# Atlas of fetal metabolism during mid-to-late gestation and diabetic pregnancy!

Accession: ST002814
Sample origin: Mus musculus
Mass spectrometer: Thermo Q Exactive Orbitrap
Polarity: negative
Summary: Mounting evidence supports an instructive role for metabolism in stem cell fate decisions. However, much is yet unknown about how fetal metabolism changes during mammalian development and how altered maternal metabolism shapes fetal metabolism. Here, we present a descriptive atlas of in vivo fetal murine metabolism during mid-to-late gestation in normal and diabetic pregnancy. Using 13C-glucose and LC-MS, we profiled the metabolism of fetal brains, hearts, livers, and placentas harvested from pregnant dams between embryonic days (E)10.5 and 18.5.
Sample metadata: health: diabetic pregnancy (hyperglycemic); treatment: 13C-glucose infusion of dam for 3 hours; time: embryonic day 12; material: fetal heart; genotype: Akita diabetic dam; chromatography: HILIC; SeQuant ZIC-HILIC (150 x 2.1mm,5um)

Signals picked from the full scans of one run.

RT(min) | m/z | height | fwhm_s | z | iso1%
22.56 | 94.0284 | 7.8e3 | 188 | - | -
22.61 | 222.9141 | 1.5e5 | 164 | - | -
22.61 | 140.9642 | 1.1e5 | 164 | 1 | 12
22.61 | 180.9569 | 8.7e4 | 164 | - | -
22.61 | 114.9502 | 5.3e4 | 182 | - | -
22.61 | 268.0705 | 4.1e4 | 143 | - | -
22.61 | 305.9935 | 3.6e4 | 150 | - | -
22.61 | 148.9605 | 3.4e4 | 133 | - | -
22.61 | 256.8899 | 3.2e4 | 140 | - | -
22.61 | 125.0342 | 2.6e4 | 132 | - | -
22.61 | 306.8965 | 2.3e4 | 167 | - | -
22.61 | 158.9747 | 2.1e4 | 168 | - | -
22.61 | 188.9534 | 2.0e4 | 144 | - | -
22.61 | 371.9645 | 1.7e4 | 146 | - | -
22.61 | 266.0376 | 1.7e4 | 154 | - | -
22.61 | 182.9980 | 1.6e4 | 34 | - | -
22.61 | 322.8613 | 1.2e4 | 147 | - | -
22.61 | 164.0454 | 9.8e3 | 99 | - | -
22.61 | 154.9428 | 9.5e3 | 140 | - | -
22.61 | 264.0367 | 7.8e3 | 95 | - | -
22.61 | 72.9917 | 7.2e3 | 82 | - | -
22.67 | 262.9074 | 3.8e4 | 153 | - | -
22.67 | 182.9302 | 3.6e4 | 44 | - | -
22.67 | 328.8778 | 3.4e4 | 171 | - | -
22.67 | 290.0164 | 2.3e4 | 139 | - | -
22.67 | 240.0216 | 1.9e4 | 136 | - | -
22.67 | 288.8859 | 1.8e4 | 161 | - | -
22.67 | 411.9572 | 1.6e4 | 81 | - | -
22.67 | 189.9575 | 1.4e4 | 158 | - | -
22.67 | 350.0192 | 1.3e4 | 133 | - | -
22.67 | 140.0451 | 1.1e4 | 123 | - | -
22.67 | 334.0421 | 9.9e3 | 147 | - | -
22.67 | 138.0295 | 9.1e3 | 112 | - | -
22.67 | 141.0292 | 7.5e3 | 54 | - | -
22.67 | 270.0676 | 6.9e3 | 75 | - | -
22.72 | 166.9561 | 8.3e4 | 194 | - | -
22.72 | 143.9141 | 7.9e4 | 23 | - | -
22.72 | 109.0393 | 6.5e4 | 91 | - | -
22.72 | 182.9919 | 6.1e4 | 20 | - | -
22.72 | 83.0236 | 4.6e4 | 85 | - | -
22.72 | 136.0502 | 3.9e4 | 112 | - | -
22.72 | 148.0502 | 2.9e4 | 68 | - | -
22.72 | 122.0345 | 2.6e4 | 85 | - | -
22.72 | 134.0345 | 2.3e4 | 44 | - | -
22.72 | 121.0393 | 2.3e4 | 294 | - | -
22.72 | 127.0499 | 2.2e4 | 195 | - | -
22.72 | 97.0393 | 2.1e4 | 126 | - | -
22.72 | 110.0345 | 1.6e4 | 75 | - | -
22.72 | 107.0236 | 1.6e4 | 88 | - | -
22.72 | 95.0236 | 1.5e4 | 160 | - | -
22.72 | 124.0502 | 1.5e4 | 51 | - | -
22.72 | 91.0287 | 1.5e4 | 65 | - | -
22.72 | 415.9906 | 1.5e4 | 161 | - | -
22.72 | 120.0553 | 1.4e4 | 26 | - | -
22.72 | 175.0611 | 1.4e4 | 37 | - | -
22.72 | 150.0658 | 1.3e4 | 50 | - | -
22.72 | 82.0284 | 1.3e4 | 112 | - | -
22.72 | 123.0186 | 1.3e4 | 112 | - | -
22.72 | 105.0444 | 1.3e4 | 95 | - | -
22.72 | 152.0451 | 1.3e4 | 143 | - | -
22.72 | 330.0084 | 1.2e4 | 157 | - | -
22.72 | 108.0189 | 1.2e4 | 65 | - | -
22.72 | 162.0661 | 1.1e4 | 51 | - | -
22.72 | 139.0499 | 1.1e4 | 143 | - | -
22.72 | 440.0057 | 1.1e4 | 147 | - | -
22.72 | 422.0077 | 9.6e3 | 30 | - | -
22.72 | 138.0659 | 9.3e3 | 88 | - | -
22.72 | 99.0073 | 8.9e3 | 205 | - | -
22.72 | 112.0026 | 7.0e3 | 112 | - | -
22.78 | 106.0396 | 1.2e5 | 26 | - | -
22.78 | 294.9027 | 4.0e4 | 36 | - | -
22.78 | 117.9272 | 3.8e4 | 26 | - | -
22.78 | 132.0553 | 2.8e4 | 43 | - | -
22.78 | 166.0454 | 1.9e4 | 34 | - | -
22.78 | 107.0348 | 1.7e4 | 37 | - | -
22.78 | 312.9137 | 1.6e4 | 30 | - | -
22.78 | 272.9214 | 1.5e4 | 40 | - | -
22.78 | 114.9326 | 1.4e4 | 34 | - | -
22.78 | 111.0550 | 1.0e4 | 133 | - | -
22.78 | 252.0317 | 9.5e3 | 150 | - | -
22.78 | 334.0182 | 9.2e3 | 58 | - | -
22.78 | 342.8717 | 7.8e3 | 30 | - | -
22.83 | 254.9185 | 7.7e4 | 181 | - | -
22.83 | 194.9047 | 6.5e4 | 23 | - | -
22.83 | 354.8773 | 2.1e4 | 33 | - | -
22.83 | 305.2149 | 1.7e4 | 20 | - | -
22.83 | 417.9743 | 1.4e4 | 44 | - | -
22.83 | 276.9006 | 1.1e4 | 174 | - | -
22.83 | 332.8961 | 1.1e4 | 54 | - | -
22.83 | 264.1597 | 1.0e4 | 310 | - | -
22.83 | 409.1654 | 1.0e4 | 16 | - | -
22.83 | 255.9179 | 9.5e3 | 147 | - | -
22.89 | 339.1988 | 1.3e5 | 23 | 1 | 23
22.89 | 250.9469 | 1.0e5 | 199 | - | -
22.89 | 297.1521 | 8.5e4 | 20 | 1 | 18
22.89 | 235.1205 | 8.4e4 | 20 | - | -
22.89 | 292.1912 | 4.2e4 | 23 | - | -
22.89 | 314.8849 | 3.1e4 | 40 | - | -
22.89 | 318.9037 | 3.0e4 | 20 | - | -
22.89 | 184.9309 | 2.4e4 | 69 | - | -
22.89 | 184.9510 | 2.3e4 | 72 | - | -
22.89 | 356.0000 | 1.9e4 | 58 | - | -
22.89 | 276.1960 | 1.8e4 | 27 | - | -
22.89 | 447.9948 | 1.8e4 | 40 | - | -
22.89 | 253.1438 | 1.6e4 | 30 | - | -
22.89 | 428.8721 | 1.5e4 | 13 | - | -
22.89 | 236.1649 | 1.4e4 | 20 | - | -
22.89 | 235.1329 | 1.4e4 | 23 | - | -
22.89 | 110.9985 | 1.2e4 | 13 | - | -
22.89 | 106.9422 | 1.2e4 | 13 | - | -
22.89 | 118.0076 | 1.2e4 | 257 | - | -
22.89 | 251.9464 | 1.1e4 | 181 | - | -
22.89 | 207.1380 | 1.0e4 | 16 | - | -
22.89 | 72.0076 | 9.7e3 | 40 | - | -
22.89 | 496.8634 | 9.6e3 | 13 | - | -
22.89 | 307.9945 | 9.6e3 | 156 | - | -
22.89 | 173.9563 | 9.3e3 | 20 | - | -
22.89 | 103.9187 | 9.0e3 | 13 | - | -
22.89 | 164.0339 | 8.2e3 | 67 | - | -
22.89 | 120.0652 | 6.9e3 | 61 | - | -
22.94 | 490.8725 | 1.1e5 | 20 | - | -
22.94 | 492.8696 | 9.0e4 | 20 | - | -
22.94 | 189.1304 | 7.0e4 | 20 | - | -
22.94 | 488.8756 | 5.7e4 | 20 | - | -
22.94 | 328.9241 | 5.7e4 | 51 | 1 | 18
22.94 | 494.8665 | 4.3e4 | 17 | - | -
22.94 | 406.9012 | 2.4e4 | 55 | - | -
22.94 | 221.1537 | 2.4e4 | 23 | - | -
22.94 | 316.9065 | 2.3e4 | 16 | - | -
22.94 | 308.0567 | 1.7e4 | 202 | - | -
22.94 | 361.2590 | 1.7e4 | 23 | - | -
22.94 | 207.0109 | 1.6e4 | 20 | - | -
22.94 | 286.0125 | 1.5e4 | 184 | - | -
22.94 | 430.8695 | 1.5e4 | 13 | - | -
22.94 | 376.8592 | 1.5e4 | 37 | - | -
22.94 | 148.9511 | 1.4e4 | 20 | - | -
22.94 | 320.9010 | 1.3e4 | 13 | - | -
22.94 | 336.8667 | 1.2e4 | 40 | - | -
22.94 | 366.0463 | 1.1e4 | 199 | - | -
22.94 | 525.9715 | 1.0e4 | 24 | - | -
22.94 | 248.1647 | 1.0e4 | 13 | - | -
22.94 | 378.0441 | 1.0e4 | 51 | - | -
22.94 | 270.2514 | 1.0e4 | 20 | - | -
22.94 | 172.9915 | 1.0e4 | 38 | - | -
22.94 | 158.1174 | 7.7e3 | 27 | - | -
22.94 | 198.9482 | 7.4e3 | 31 | - | -
23.00 | 235.1806 | 1.3e5 | 23 | 1 | 14
23.00 | 172.9567 | 7.9e4 | 62 | - | -
23.00 | 377.9818 | 5.1e4 | 44 | - | -
23.00 | 226.1802 | 4.6e4 | 52 | - | -
23.00 | 105.9345 | 3.7e4 | 37 | - | -
23.00 | 160.0753 | 2.6e4 | 20 | - | -
23.00 | 247.1808 | 2.3e4 | 17 | - | -
23.00 | 133.0644 | 2.2e4 | 20 | - | -
23.00 | 444.1974 | 1.7e4 | 31 | - | -
23.00 | 278.1867 | 1.7e4 | 17 | - | -
23.00 | 195.1017 | 1.5e4 | 27 | - | -
23.00 | 134.9717 | 1.3e4 | 132 | - | -
23.00 | 547.9536 | 9.9e3 | 34 | - | -
23.05 | 182.9890 | 7.7e4 | 51 | - | -
23.05 | 336.3262 | 5.8e4 | 27 | 1 | 25
23.05 | 123.9006 | 3.7e4 | 52 | - | -
23.05 | 248.9724 | 2.9e4 | 20 | - | -
23.05 | 160.9102 | 2.2e4 | 27 | - | -
23.05 | 158.9103 | 2.0e4 | 20 | - | -
23.05 | 125.8987 | 1.5e4 | 35 | - | -
23.05 | 107.9327 | 1.4e4 | 37 | - | -
23.05 | 393.9556 | 1.3e4 | 62 | - | -
23.05 | 329.2872 | 1.2e4 | 38 | - | -
23.05 | 154.9459 | 1.2e4 | 24 | - | -
23.05 | 461.0609 | 1.0e4 | 37 | - | -
23.05 | 350.8688 | 9.2e3 | 43 | - | -
23.05 | 156.0111 | 8.1e3 | 85 | - | -
23.05 | 96.9586 | 7.7e3 | 39 | - | -
23.05 | 219.2098 | 7.5e3 | 60 | - | -
23.05 | 443.1488 | 7.0e3 | 41 | - | -
23.11 | 114.9348 | 8.4e4 | 127 | - | -
23.11 | 167.1176 | 3.0e4 | 27 | - | -
23.11 | 163.1113 | 2.5e4 | 21 | - | -
23.11 | 290.9015 | 1.4e4 | 100 | - | -
23.11 | 240.8698 | 1.4e4 | 120 | - | -
23.11 | 275.0909 | 1.3e4 | 68 | - | -
23.11 | 294.0621 | 1.0e4 | 140 | - | -
23.11 | 237.8703 | 9.9e3 | 92 | - | -
23.11 | 116.9056 | 9.5e3 | 44 | - | -
23.11 | 101.9794 | 8.4e3 | 53 | - | -
23.16 | 220.8861 | 6.9e3 | 42 | - | -
23.22 | 182.9296 | 3.8e4 | 57 | - | -
23.22 | 120.0440 | 2.9e4 | 24 | - | -
23.22 | 166.0387 | 9.2e3 | 24 | - | -
23.29 | 146.9647 | 1.3e4 | 25 | - | -
23.34 | 139.0056 | 3.6e4 | 228 | - | -
23.34 | 184.9870 | 2.9e4 | 75 | - | -
23.34 | 166.0760 | 2.6e4 | 51 | - | -
23.34 | 184.9253 | 1.0e4 | 155 | - | -
23.34 | 213.0658 | 7.6e3 | 14 | - | -
23.40 | 224.9295 | 2.6e4 | 131 | - | -
23.40 | 167.0524 | 2.2e4 | 70 | - | -
23.40 | 166.0647 | 1.8e4 | 133 | - | -
23.40 | 234.8712 | 8.7e3 | 64 | - | -
